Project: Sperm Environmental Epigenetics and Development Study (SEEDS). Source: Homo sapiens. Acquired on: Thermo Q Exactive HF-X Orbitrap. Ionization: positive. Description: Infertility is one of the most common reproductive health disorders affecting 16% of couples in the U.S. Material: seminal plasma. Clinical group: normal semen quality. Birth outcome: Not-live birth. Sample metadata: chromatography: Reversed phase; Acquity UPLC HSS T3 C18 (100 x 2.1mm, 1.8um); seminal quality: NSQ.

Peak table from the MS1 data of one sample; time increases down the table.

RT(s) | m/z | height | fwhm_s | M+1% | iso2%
277 | 238.079 | 8.0e5 | 66 | - | -
278 | 479.284 | 6.3e6 | 14 | 22 | -
278 | 229.163 | 3.6e6 | 11 | - | -
278 | 229.144 | 2.4e6 | 7 | - | -
278 | 229.167 | 1.7e6 | 11 | - | -
278 | 481.986 | 1.7e6 | 5 | - | -
278 | 205.097 | 1.5e6 | 6 | - | -
278 | 229.182 | 1.1e6 | 11 | - | -
278 | 481.735 | 9.7e5 | 4 | - | -
278 | 212.128 | 8.7e5 | 13 | - | -
280 | 149.012 | 2.0e7 | 7 | - | -
280 | 230.152 | 7.2e6 | 8 | 13 | 12
280 | 527.488 | 3.7e6 | 11 | - | -
280 | 527.239 | 3.7e6 | 10 | 61 | -
280 | 85.028 | 2.1e6 | 7 | - | -
280 | 87.100 | 1.4e6 | 15 | - | -
281 | 552.751 | 7.9e6 | 6 | - | -
281 | 552.500 | 6.8e6 | 6 | - | -
281 | 115.075 | 1.5e6 | 7 | - | -
281 | 153.052 | 9.6e5 | 39 | - | -
281 | 113.060 | 8.6e5 | 44 | - | -
283 | 132.958 | 1.4e7 | 17 | - | -
283 | 229.148 | 7.5e6 | 14 | - | -
283 | 273.118 | 2.9e6 | 13 | - | -
283 | 229.219 | 1.2e6 | 15 | - | -
284 | 149.012 | 2.2e7 | 9 | - | -
284 | 229.149 | 8.8e6 | 7 | - | -
284 | 230.152 | 7.8e6 | 6 | - | -
284 | 231.159 | 4.9e6 | 14 | 18 | -
284 | 523.248 | 2.7e6 | 10 | 21 | -
284 | 127.039 | 2.6e6 | 128 | - | -
284 | 229.132 | 2.1e6 | 7 | - | -
284 | 228.937 | 1.8e6 | 13 | - | -
284 | 501.266 | 1.6e6 | 7 | - | -
284 | 277.650 | 1.5e6 | 6 | - | -
284 | 229.371 | 1.3e6 | 15 | - | -
284 | 229.127 | 1.2e6 | 11 | - | -
285 | 269.222 | 7.6e6 | 16 | 8 | -
285 | 537.438 | 2.0e6 | 17 | - | -
287 | 552.750 | 2.3e7 | 4 | - | -
287 | 552.500 | 2.2e7 | 6 | - | -
287 | 553.252 | 6.5e6 | 6 | - | -
287 | 146.060 | 6.2e6 | 6 | - | -
287 | 736.330 | 4.7e6 | 6 | - | -
287 | 555.793 | 4.0e6 | 4 | - | -
287 | 187.094 | 2.7e6 | 4 | - | -
287 | 147.113 | 2.1e6 | 7 | - | -
288 | 269.126 | 2.5e7 | 4 | - | -
288 | 623.115 | 1.6e6 | 6 | - | -
290 | 435.723 | 7.6e6 | 4 | - | -
290 | 435.556 | 6.1e6 | 4 | - | -
290 | 269.724 | 2.7e6 | 16 | - | -
290 | 144.066 | 8.4e5 | 234 | - | -
291 | 623.183 | 1.3e7 | 4 | - | -
291 | 268.214 | 6.5e6 | 14 | 30 | -
291 | 497.507 | 3.0e6 | 4 | - | -
291 | 535.422 | 1.4e6 | 16 | 45 | -
291 | 497.758 | 1.3e6 | 6 | - | -
292 | 186.124 | 5.7e6 | 6 | - | -
294 | 288.180 | 2.8e6 | 7 | - | -
294 | 498.234 | 2.3e6 | 9 | - | -
294 | 498.568 | 1.0e6 | 9 | - | -
294 | 211.144 | 9.5e5 | 58 | - | -
294 | 313.230 | 8.4e5 | 9 | - | -
295 | 132.958 | 1.4e7 | 9 | - | -
295 | 181.084 | 1.2e6 | 29 | - | -
297 | 173.029 | 1.7e7 | 54 | - | -
297 | 85.028 | 9.0e6 | 6 | - | -
297 | 268.152 | 7.9e6 | 6 | - | -
297 | 187.097 | 7.7e6 | 6 | - | -
297 | 642.933 | 5.1e6 | 6 | - | -
297 | 114.091 | 5.0e6 | 7 | - | -
297 | 689.326 | 4.8e6 | 7 | 110 | -
297 | 413.998 | 3.1e6 | 4 | - | -
297 | 643.133 | 2.8e6 | 4 | - | -
297 | 247.167 | 1.7e6 | 9 | - | -
297 | 209.078 | 1.5e6 | 7 | - | -
297 | 235.582 | 9.1e5 | 7 | - | -
298 | 134.997 | 1.3e7 | 21 | - | -
298 | 139.073 | 1.1e7 | 14 | - | -
298 | 642.532 | 9.5e6 | 6 | - | -
298 | 642.733 | 7.8e6 | 6 | - | -
298 | 642.331 | 5.9e6 | 6 | - | -
298 | 136.076 | 4.4e6 | 6 | - | -
298 | 802.914 | 2.4e6 | 7 | - | -
298 | 182.080 | 2.0e6 | 10 | - | -
298 | 144.102 | 1.9e6 | 7 | - | -
298 | 165.055 | 1.1e6 | 9 | - | -
300 | 157.084 | 1.9e7 | 6 | - | -
300 | 163.977 | 1.8e7 | 60 | - | -
300 | 102.970 | 4.9e6 | 46 | - | -
300 | 351.144 | 4.3e6 | 5 | - | -
300 | 135.102 | 1.9e6 | 6 | - | -
301 | 690.668 | 4.6e6 | 6 | - | -
301 | 828.601 | 4.3e6 | 6 | - | -
301 | 828.400 | 4.0e6 | 6 | - | -
301 | 690.835 | 3.9e6 | 6 | - | -
301 | 690.332 | 2.0e6 | 10 | - | -
301 | 137.058 | 2.0e6 | 5 | - | -
303 | 132.958 | 1.3e7 | 6 | 2 | -
304 | 181.072 | 1.4e7 | 6 | - | -
304 | 471.749 | 4.3e6 | 6 | - | -
304 | 584.705 | 4.1e6 | 4 | - | -
304 | 584.504 | 3.6e6 | 6 | - | -
304 | 584.304 | 1.8e6 | 6 | - | -
304 | 487.422 | 1.5e6 | 4 | - | -
304 | 487.254 | 1.5e6 | 4 | - | -
304 | 584.905 | 1.4e6 | 4 | - | -
304 | 730.128 | 1.1e6 | 4 | - | -
304 | 730.378 | 1.0e6 | 4 | - | -
304 | 231.066 | 1.0e6 | 7 | - | -
309 | 136.073 | 1.5e6 | 8 | - | -
309 | 768.179 | 8.2e5 | 8 | - | -
310 | 535.608 | 1.8e7 | 8 | 100 | -
310 | 803.159 | 1.6e7 | 9 | 53 | -
310 | 643.330 | 1.3e7 | 8 | - | -
310 | 802.909 | 8.6e6 | 9 | 147 | -
310 | 536.277 | 7.7e6 | 6 | - | -
310 | 491.770 | 7.6e6 | 8 | 44 | -
310 | 247.173 | 5.7e6 | 6 | - | -
310 | 459.380 | 3.6e6 | 5 | - | -
310 | 459.523 | 3.1e6 | 8 | - | -
310 | 459.236 | 2.6e6 | 5 | - | -
310 | 459.666 | 2.3e6 | 5 | - | -
310 | 71.413 | 1.9e6 | 6 | - | -
310 | 808.906 | 1.9e6 | 6 | - | -
310 | 71.435 | 1.7e6 | 6 | - | -
310 | 808.655 | 1.7e6 | 6 | - | -
310 | 653.312 | 1.5e6 | 6 | - | -
310 | 650.318 | 1.5e6 | 9 | - | -
310 | 71.390 | 1.1e6 | 5 | - | -
310 | 653.512 | 1.1e6 | 11 | - | -
310 | 650.519 | 9.7e5 | 6 | - | -
310 | 536.610 | 9.7e5 | 16 | - | -
310 | 487.894 | 8.5e5 | 6 | - | -
310 | 653.913 | 8.0e5 | 6 | - | -
310 | 808.405 | 7.9e5 | 6 | - | -
312 | 163.977 | 1.8e7 | 8 | - | -
312 | 261.131 | 7.2e6 | 6 | - | -
312 | 302.196 | 6.4e6 | 5 | - | -
312 | 718.683 | 2.3e6 | 6 | 65 | -
312 | 862.419 | 1.9e6 | 6 | - | -
312 | 130.159 | 1.9e6 | 9 | - | -
312 | 862.218 | 1.8e6 | 6 | - | -
312 | 862.018 | 1.6e6 | 6 | - | -
312 | 616.158 | 1.3e6 | 6 | - | -
312 | 616.014 | 1.1e6 | 8 | - | -
312 | 616.444 | 9.3e5 | 6 | - | -
312 | 124.073 | 9.0e5 | 38 | - | -
313 | 132.958 | 1.4e7 | 14 | - | -
313 | 718.516 | 2.4e6 | 6 | 83 | -
313 | 616.301 | 1.0e6 | 6 | - | -
315 | 443.137 | 1.1e7 | 5 | - | -
315 | 132.102 | 1.1e7 | 75 | - | -
315 | 828.797 | 1.7e6 | 6 | - | -
315 | 690.665 | 1.4e6 | 6 | 87 | -
315 | 199.094 | 1.4e6 | 11 | - | -
315 | 817.245 | 1.2e6 | 8 | - | -
316 | 617.317 | 8.9e5 | 6 | - | -
319 | 444.138 | 4.9e6 | 5 | - | -
319 | 136.076 | 2.4e6 | 6 | - | -
319 | 182.081 | 2.2e6 | 6 | - | -
319 | 269.222 | 1.0e6 | 12 | - | -
321 | 163.977 | 1.8e7 | 21 | - | -
321 | 173.029 | 1.6e7 | 15 | - | -
321 | 139.073 | 1.4e7 | 24 | - | -
321 | 104.107 | 1.3e7 | 154 | - | -
321 | 140.068 | 4.8e6 | 21 | - | -
321 | 125.039 | 4.7e6 | 355 | - | -
321 | 83.022 | 1.5e6 | 35 | - | -
321 | 90.977 | 8.5e5 | 304 | - | -
323 | 302.196 | 9.9e6 | 6 | - | -
323 | 649.338 | 4.3e6 | 6 | - | -
326 | 438.210 | 3.6e6 | 8 | - | -
326 | 511.267 | 2.3e6 | 5 | - | -
326 | 482.254 | 1.3e6 | 18 | - | -
326 | 536.025 | 8.2e5 | 9 | - | -
327 | 648.335 | 1.2e7 | 12 | - | -
327 | 648.535 | 1.2e7 | 8 | - | -
327 | 648.736 | 7.6e6 | 8 | - | -
327 | 203.051 | 7.2e6 | 5 | - | -
327 | 648.134 | 6.7e6 | 8 | 16 | -
327 | 540.447 | 6.0e6 | 8 | 68 | -
327 | 540.280 | 4.2e6 | 8 | 118 | -
327 | 810.167 | 3.9e6 | 8 | 62 | -
327 | 95.049 | 3.9e6 | 5 | - | -
327 | 109.065 | 3.7e6 | 5 | - | -
327 | 648.937 | 3.0e6 | 8 | - | -
327 | 809.916 | 2.7e6 | 6 | 145 | -
329 | 590.027 | 5.6e6 | 5 | - | -
332 | 709.948 | 4.4e6 | 4 | - | -
332 | 666.729 | 3.9e6 | 4 | - | -
332 | 482.505 | 1.2e6 | 4 | - | -
333 | 186.124 | 9.0e6 | 13 | - | -
333 | 190.050 | 8.8e6 | 6 | - | -
333 | 406.219 | 7.4e6 | 4 | - | -
333 | 431.572 | 2.5e6 | 6 | - | -
333 | 141.102 | 2.0e6 | 12 | - | -
333 | 313.187 | 1.9e6 | 12 | - | -
333 | 127.087 | 1.5e6 | 12 | - | -
333 | 649.835 | 1.2e6 | 6 | - | -
334 | 258.170 | 1.9e7 | 6 | - | -
334 | 747.875 | 7.0e6 | 6 | 103 | -
336 | 748.126 | 8.6e6 | 6 | - | -
337 | 621.324 | 2.3e7 | 6 | - | -
337 | 621.073 | 2.0e7 | 6 | 80 | -
337 | 497.260 | 1.5e7 | 6 | - | -
337 | 497.060 | 1.2e7 | 6 | - | -
337 | 497.461 | 1.1e7 | 6 | - | -
337 | 196.003 | 9.8e6 | 77 | - | -
337 | 621.825 | 7.7e6 | 6 | - | -
337 | 497.661 | 4.7e6 | 6 | - | -
337 | 259.209 | 3.8e6 | 10 | 28 | -
337 | 532.273 | 3.6e6 | 9 | - | -
337 | 827.762 | 2.7e6 | 6 | 146 | -
337 | 214.119 | 2.2e6 | 13 | - | -
337 | 497.862 | 1.8e6 | 6 | - | -
339 | 434.870 | 6.2e6 | 7 | - | -
339 | 650.800 | 1.7e6 | 7 | - | -
339 | 810.413 | 1.1e6 | 6 | - | -
340 | 136.076 | 1.3e6 | 6 | - | -
340 | 91.054 | 1.3e6 | 7 | - | -
340 | 197.079 | 9.5e5 | 59 | - | -
340 | 147.077 | 8.4e5 | 10 | - | -
340 | 346.222 | 8.2e5 | 7 | - | -
342 | 430.566 | 1.0e7 | 7 | 58 | -
342 | 522.274 | 4.2e6 | 6 | - | -
343 | 304.212 | 2.0e7 | 4 | - | -
343 | 522.024 | 3.9e6 | 6 | 78 | -
345 | 517.485 | 7.4e6 | 6 | - | -
345 | 646.604 | 5.6e6 | 6 | - | -
345 | 646.855 | 5.0e6 | 6 | - | -
345 | 523.750 | 3.3e6 | 4 | - | -
345 | 517.886 | 2.4e6 | 6 | - | -
345 | 647.105 | 1.6e6 | 6 | - | -
346 | 120.081 | 8.6e6 | 9 | - | -
346 | 584.314 | 4.9e6 | 9 | 36 | -
346 | 517.284 | 3.9e6 | 6 | - | -
346 | 517.685 | 3.8e6 | 6 | - | -
346 | 646.354 | 3.8e6 | 6 | - | -
346 | 641.314 | 3.6e6 | 6 | - | -
346 | 584.565 | 3.3e6 | 9 | - | -
346 | 157.084 | 1.8e6 | 24 | - | -
346 | 560.789 | 1.1e6 | 23 | - | -
348 | 710.051 | 1.9e7 | 5 | 98 | -
348 | 533.542 | 1.9e7 | 5 | - | -
348 | 173.029 | 1.7e7 | 18 | - | -
348 | 431.237 | 4.8e6 | 9 | 72 | -
348 | 406.234 | 1.7e6 | 11 | - | -
348 | 203.621 | 8.7e5 | 9 | - | -
349 | 163.977 | 1.8e7 | 20 | - | -
349 | 140.068 | 4.0e6 | 24 | - | -
349 | 551.880 | 3.9e6 | 5 | - | -
349 | 690.100 | 3.5e6 | 5 | - | -
349 | 648.931 | 2.8e6 | 8 | - | -
349 | 546.269 | 1.7e6 | 8 | - | -
349 | 265.145 | 1.3e6 | 11 | - | -
351 | 512.912 | 8.3e6 | 6 | 64 | -
351 | 384.935 | 5.8e6 | 6 | - | -
351 | 623.302 | 3.3e6 | 5 | - | -
351 | 560.286 | 1.8e6 | 11 | - | -
352 | 670.583 | 1.6e7 | 8 | - | -
352 | 132.958 | 1.3e7 | 8 | 2 | -
352 | 134.997 | 1.1e7 | 27 | - | -
352 | 670.332 | 1.0e7 | 6 | 116 | -
352 | 91.039 | 7.1e6 | 748 | - | -
352 | 443.882 | 6.7e6 | 6 | 71 | -
352 | 536.667 | 5.8e6 | 6 | - | -
352 | 536.467 | 4.3e6 | 6 | - | -
352 | 637.199 | 9.8e5 | 8 | - | -
352 | 156.102 | 8.8e5 | 8 | - | -
352 | 754.544 | 7.9e5 | 12 | - | -
354 | 799.234 | 2.4e6 | 20 | 49 | 20
354 | 260.217 | 1.5e6 | 9 | 25 | -
354 | 263.129 | 1.2e6 | 31 | - | -
354 | 286.176 | 8.4e5 | 11 | - | -
354 | 694.549 | 8.3e5 | 8 | - | -
356 | 511.268 | 2.3e7 | 9 | - | -
356 | 481.752 | 8.0e6 | 8 | - | -
356 | 482.002 | 5.3e6 | 8 | - | -
356 | 480.247 | 2.8e6 | 8 | - | -
356 | 502.228 | 1.6e6 | 6 | - | -
356 | 754.377 | 8.7e5 | 12 | - | -
357 | 120.081 | 2.3e7 | 11 | - | -
357 | 675.341 | 1.3e6 | 6 | - | -
357 | 675.542 | 1.2e6 | 11 | - | -
359 | 628.332 | 7.3e6 | 6 | - | -
359 | 533.287 | 6.3e6 | 5 | - | -
359 | 628.081 | 6.2e6 | 8 | 83 | -
359 | 502.867 | 3.4e6 | 9 | - | -
359 | 503.067 | 3.1e6 | 9 | - | -
359 | 502.666 | 3.0e6 | 9 | - | -
359 | 263.149 | 1.2e6 | 15 | - | -
359 | 122.975 | 8.9e5 | 38 | - | -
360 | 656.921 | 1.1e7 | 12 | - | -
360 | 657.121 | 1.0e7 | 9 | - | -
360 | 656.659 | 9.2e6 | 5 | - | -
360 | 263.130 | 2.0e6 | 31 | - | -
360 | 103.054 | 2.0e6 | 27 | - | -
360 | 628.833 | 1.8e6 | 11 | - | -
362 | 655.991 | 1.5e7 | 5 | - | -
362 | 155.068 | 3.5e6 | 5 | - | -
362 | 115.075 | 2.1e6 | 6 | - | -
362 | 307.103 | 7.6e5 | 27 | - | -
363 | 116.071 | 1.4e7 | 32 | 5 | -
363 | 534.501 | 3.8e6 | 6 | - | -
363 | 569.810 | 2.4e6 | 7 | - | -
363 | 195.099 | 1.5e6 | 15 | - | -
363 | 697.560 | 8.7e5 | 9 | - | -
365 | 285.121 | 1.8e7 | 23 | 14 | -
365 | 435.559 | 2.8e6 | 11 | 64 | -
365 | 712.332 | 2.3e6 | 6 | - | -
365 | 697.760 | 8.2e5 | 23 | - | -
366 | 264.136 | 2.1e6 | 26 | - | -
369 | 557.878 | 1.7e7 | 5 | - | -
369 | 540.048 | 1.6e7 | 5 | - | -
369 | 539.797 | 1.3e7 | 5 | - | -
369 | 697.096 | 1.1e7 | 5 | - | -
369 | 75.548 | 3.1e6 | 6 | - | -
369 | 75.548 | 2.2e6 | 6 | - | -
371 | 444.554 | 3.5e6 | 5 | - | -
372 | 134.996 | 9.6e6 | 8 | - | -
372 | 260.185 | 1.8e6 | 9 | - | -
372 | 574.029 | 1.3e6 | 11 | - | -
374 | 260.217 | 2.8e6 | 8 | - | -
374 | 436.231 | 1.5e6 | 11 | 107 | -
374 | 263.145 | 1.4e6 | 29 | - | -
374 | 191.068 | 9.1e5 | 23 | - | -
375 | 618.318 | 1.3e7 | 6 | - | -
375 | 626.825 | 9.8e5 | 11 | - | -
375 | 167.068 | 9.3e5 | 30 | - | -
377 | 173.029 | 2.0e7 | 32 | - | -
377 | 118.123 | 1.8e7 | 65 | - | -
377 | 132.958 | 1.4e7 | 35 | - | -
377 | 134.997 | 1.1e7 | 19 | - | -
377 | 297.181 | 7.4e6 | 5 | - | -
377 | 693.148 | 1.2e6 | 6 | - | -
377 | 573.778 | 1.1e6 | 11 | - | -
378 | 254.162 | 2.3e7 | 6 | - | -
378 | 261.225 | 4.6e6 | 6 | 31 | -
378 | 193.084 | 4.2e6 | 19 | 9 | -
378 | 692.948 | 2.5e6 | 8 | - | -
378 | 692.748 | 1.8e6 | 6 | - | -
378 | 692.548 | 1.3e6 | 6 | - | -
378 | 865.933 | 9.3e5 | 9 | - | -
378 | 713.175 | 8.4e5 | 28 | - | -
378 | 521.443 | 8.2e5 | 6 | - | -
378 | 423.322 | 7.8e5 | 19 | - | -
380 | 592.508 | 1.4e6 | 11 | - | -
380 | 740.133 | 1.2e6 | 6 | - | -
381 | 583.296 | 1.5e7 | 6 | - | -
381 | 740.634 | 2.5e6 | 8 | - | -
381 | 500.780 | 2.1e6 | 4 | - | -
381 | 135.044 | 2.0e6 | 6 | - | -
381 | 640.560 | 1.7e6 | 9 | - | -
381 | 592.709 | 1.5e6 | 12 | - | -
381 | 592.910 | 1.3e6 | 14 | - | -
381 | 712.774 | 1.2e6 | 11 | - | -
381 | 712.573 | 8.6e5 | 12 | - | -
383 | 740.384 | 1.8e6 | 11 | 70 | -
383 | 723.768 | 1.5e6 | 8 | - | -
383 | 622.327 | 1.0e6 | 6 | - | -
385 | 348.238 | 2.7e6 | 6 | - | -
385 | 481.523 | 1.7e6 | 5 | - | -
385 | 209.078 | 1.6e6 | 9 | - | -
385 | 603.474 | 1.0e6 | 6 | - | -
385 | 712.974 | 9.2e5 | 30 | - | -
386 | 173.029 | 2.0e7 | 11 | - | -
386 | 163.977 | 1.9e7 | 35 | - | -
386 | 196.003 | 1.2e7 | 55 | - | -
386 | 342.172 | 1.2e7 | 5 | - | -
386 | 166.985 | 8.8e6 | 65 | - | -
386 | 511.489 | 6.9e6 | 5 | - | -
386 | 171.099 | 4.0e6 | 17 | - | -
386 | 723.968 | 1.3e6 | 6 | - | -
386 | 593.111 | 1.1e6 | 22 | - | -
386 | 773.058 | 9.5e5 | 11 | 98 | -
386 | 593.313 | 9.1e5 | 20 | 53 | -
388 | 139.073 | 1.9e7 | 23 | - | -
388 | 118.123 | 1.8e7 | 11 | - | -
388 | 260.186 | 7.4e6 | 5 | - | -
388 | 140.068 | 4.5e6 | 61 | - | -
388 | 486.276 | 3.3e6 | 6 | - | -
388 | 482.026 | 2.6e6 | 6 | - | -
388 | 482.278 | 2.1e6 | 6 | - | -
388 | 486.527 | 1.8e6 | 9 | - | -
388 | 149.011 | 1.1e6 | 17 | - | -
388 | 741.137 | 1.0e6 | 15 | - | -
391 | 640.056 | 3.0e6 | 5 | 58 | -
391 | 639.806 | 2.2e6 | 5 | 105 | -
392 | 621.519 | 2.1e7 | 5 | - | -
392 | 776.146 | 2.0e7 | 5 | 140 | -
392 | 621.118 | 1.5e7 | 5 | - | -
392 | 621.720 | 1.2e7 | 5 | - | -
392 | 621.920 | 6.2e6 | 5 | - | -
392 | 710.154 | 2.0e6 | 8 | - | -
392 | 710.354 | 2.0e6 | 6 | - | -
392 | 596.168 | 1.3e6 | 6 | - | -
392 | 501.284 | 1.3e6 | 8 | - | -
392 | 710.556 | 1.2e6 | 8 | - | -
